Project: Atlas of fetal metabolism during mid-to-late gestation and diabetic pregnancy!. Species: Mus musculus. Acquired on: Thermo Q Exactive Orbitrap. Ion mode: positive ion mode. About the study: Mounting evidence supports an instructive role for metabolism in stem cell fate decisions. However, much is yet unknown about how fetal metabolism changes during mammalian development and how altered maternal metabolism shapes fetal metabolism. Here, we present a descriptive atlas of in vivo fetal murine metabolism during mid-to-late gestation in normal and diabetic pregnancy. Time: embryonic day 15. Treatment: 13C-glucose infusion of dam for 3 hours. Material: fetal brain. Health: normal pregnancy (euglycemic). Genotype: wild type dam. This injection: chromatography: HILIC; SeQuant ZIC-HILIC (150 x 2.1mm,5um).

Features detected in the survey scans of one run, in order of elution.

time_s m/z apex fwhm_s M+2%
649 264.0705 5.0e4 21 -
649 236.9975 3.9e4 27 -
649 368.0396 3.2e4 21 -
649 286.0523 2.5e4 17 -
649 609.0920 1.4e4 14 -
649 385.0662 1.1e4 14 -
649 118.0514 7.5e3 87 -
649 92.0709 7.3e3 114 -
649 313.0330 6.8e3 17 -
652 270.1801 1.1e4 111 -
652 164.0912 8.7e3 501 -
652 218.1493 8.5e3 17 -
652 171.0532 7.0e3 21 -
655 406.1440 4.5e4 17 -
655 212.1735 3.2e4 21 -
655 342.2007 2.9e4 121 -
655 347.0220 1.1e4 20 -
655 200.1276 6.9e3 104 -
655 220.1814 6.0e3 24 -
659 483.9900 1.2e5 24 -
659 298.1862 7.4e4 28 -
659 341.0019 5.9e4 55 17
659 322.9913 2.2e4 28 -
659 103.0868 2.0e4 34 -
659 189.1890 1.9e4 24 -
659 505.9726 1.8e4 21 -
659 189.1522 1.3e4 21 -
659 332.0524 1.3e4 114 -
659 240.9242 1.2e4 108 -
659 260.0097 9.2e3 80 -
659 189.1228 8.8e3 108 -
659 171.0880 8.3e3 87 -
659 146.1171 7.7e3 45 -
662 328.0737 1.0e5 17 -
662 505.9561 2.8e4 24 -
662 344.0477 2.0e4 17 -
662 190.1564 1.9e4 21 -
662 539.1613 1.7e4 14 -
662 263.0863 1.7e4 14 -
662 546.9849 1.5e4 24 -
662 527.0318 1.4e4 14 -
662 522.9860 1.3e4 21 -
662 221.1484 1.1e4 14 -
662 527.9397 1.0e4 27 -
662 167.1467 8.0e3 84 -
662 384.9656 7.5e3 41 -
662 160.1328 7.3e3 111 -
666 306.0743 1.3e5 17 -
666 175.1436 5.3e4 28 -
666 399.1430 2.6e4 124 -
666 372.0337 2.4e4 21 -
666 402.2251 1.9e4 17 -
666 328.0567 1.8e4 17 -
666 133.0908 1.7e4 17 -
666 213.1207 1.2e4 38 -
666 133.1010 1.1e4 24 -
666 185.9899 6.9e3 77 -
666 134.1173 6.2e3 27 -
666 169.0966 5.1e3 31 -
669 464.0796 1.9e5 17 -
669 466.0863 7.3e4 17 17
669 486.0616 3.2e4 17 -
669 133.0562 2.7e4 28 -
669 487.0648 1.9e4 17 -
669 488.0682 1.4e4 14 -
669 387.1386 1.0e4 24 -
669 119.0806 7.7e3 14 -
669 206.0547 7.3e3 97 -
672 112.0869 6.9e4 195 -
672 424.1003 6.2e4 17 -
672 344.1835 4.2e4 21 -
672 136.1069 4.1e4 24 -
672 155.0786 3.9e4 28 -
672 163.1072 3.0e4 28 -
672 134.0940 2.3e4 28 -
672 446.0824 1.4e4 14 -
672 177.0605 1.4e4 24 -
672 137.1101 1.4e4 21 -
672 70.0657 1.2e4 24 -
672 251.0536 7.2e3 45 -
672 177.0863 6.5e3 21 -
676 81.0174 7.0e3 70 -
679 203.0060 3.2e4 94 -
679 205.1540 1.0e4 24 -
679 262.9060 9.8e3 77 -
679 116.0378 6.8e3 17 -
679 394.1878 5.8e3 14 -
679 122.0599 5.6e3 73 -
683 142.9477 9.6e4 90 -
683 133.1133 2.7e4 28 -
683 217.9493 1.9e4 90 -
683 158.9216 1.4e4 94 -
683 235.1638 1.3e4 32 -
683 118.1001 8.9e3 128 -
683 231.1429 5.5e3 49 -
683 104.0671 5.3e3 66 -
687 369.2481 1.6e5 28 -
687 100.1123 9.7e4 46 -
687 362.9837 2.7e4 28 -
687 218.9834 2.3e4 111 -
687 354.0345 1.3e4 87 -
687 239.9314 1.0e4 84 -
687 141.0906 9.5e3 125 -
687 180.9034 8.7e3 77 -
690 185.1280 1.3e5 14 -
690 179.1280 1.3e5 14 -
690 358.0284 3.9e4 25 -
690 202.6466 1.7e4 14 -
690 422.0342 1.2e4 14 -
693 357.2481 1.6e5 28 -
693 598.0658 9.7e4 21 20
693 603.0217 3.4e4 21 -
693 405.0076 2.3e4 21 -
693 601.0756 1.8e4 17 -
693 604.0859 1.5e4 14 -
693 625.0039 1.1e4 14 -
693 250.1794 7.4e3 59 -
693 232.1648 5.9e3 14 -
693 216.1224 5.8e3 46 -
693 198.0067 5.6e3 59 -
693 404.2849 5.3e3 17 -
693 152.0702 5.2e3 32 -
697 212.1750 5.3e4 46 -
697 161.1820 3.5e4 11 -
697 499.0779 1.6e4 14 -
697 116.1070 1.2e4 45 -
697 709.6449 9.6e3 24 -
697 643.9422 8.4e3 17 -
697 178.9857 7.2e3 114 -
697 190.1311 6.3e3 14 -
697 118.1202 6.2e3 39 -
697 226.1792 6.1e3 56 -
697 271.2256 5.6e3 42 -
697 313.9821 5.2e3 39 -
697 268.1896 4.8e3 28 -
700 372.2147 1.5e5 25 4
700 523.9960 1.2e5 25 6
700 183.1099 8.2e4 25 -
700 144.1015 3.5e4 35 -
700 563.9752 2.6e4 28 -
700 545.9792 2.3e4 25 -
700 586.9919 1.8e4 25 -
700 281.0862 1.6e4 21 -
700 218.1493 1.5e4 21 -
700 562.9920 1.4e4 28 -
700 164.1276 1.2e4 38 -
700 585.9576 1.1e4 24 -
700 581.0023 1.1e4 24 -
700 223.0896 1.1e4 21 -
700 174.1596 7.5e3 32 -
700 187.0960 6.9e3 80 -
700 265.1500 6.7e3 14 -
700 100.0395 6.5e3 46 -
700 281.1273 6.2e3 21 -
700 172.1690 6.0e3 38 -
700 206.1387 5.4e3 24 -
700 87.0556 5.0e3 52 -
700 261.1587 4.7e3 28 -
704 161.1210 3.8e4 24 -
704 162.1251 3.7e4 24 -
704 161.1224 3.6e4 21 -
704 205.0919 3.4e4 21 -
704 188.1387 1.6e4 21 -
704 163.0323 1.4e4 84 -
704 161.1370 1.2e4 24 -
704 161.1556 1.1e4 24 -
704 205.1177 9.5e3 42 -
704 198.0005 9.2e3 73 -
704 193.0013 8.5e3 66 -
704 242.9061 8.0e3 70 -
704 354.2834 7.4e3 84 -
704 280.9828 6.5e3 66 -
704 139.1114 5.3e3 32 -
704 82.0141 5.2e3 31 -
707 164.9295 4.0e4 87 -
707 161.1074 3.5e4 18 -
707 161.1519 3.3e4 24 -
707 243.1569 1.8e4 24 -
707 254.1602 9.7e3 42 -
707 279.1004 8.4e3 124 -
707 161.1170 7.9e3 21 -
707 314.1781 4.8e3 35 -
711 161.0733 3.3e4 17 -
711 256.0580 1.9e4 87 -
711 201.9722 1.5e4 90 -
711 291.0675 1.0e4 84 -
711 432.8851 6.0e3 52 -
711 169.0854 5.7e3 56 -
711 378.8996 5.1e3 35 -
715 122.0062 2.7e4 84 -
715 207.1333 1.9e4 28 -
715 223.9536 1.8e4 77 -
715 222.9201 1.0e4 70 -
715 184.1328 6.3e3 24 -
715 184.9195 5.7e3 24 -
718 325.1591 7.7e4 28 -
718 220.9244 2.6e4 87 -
718 168.9455 2.1e4 63 -
718 242.9985 1.3e4 77 -
718 274.0559 1.2e4 66 -
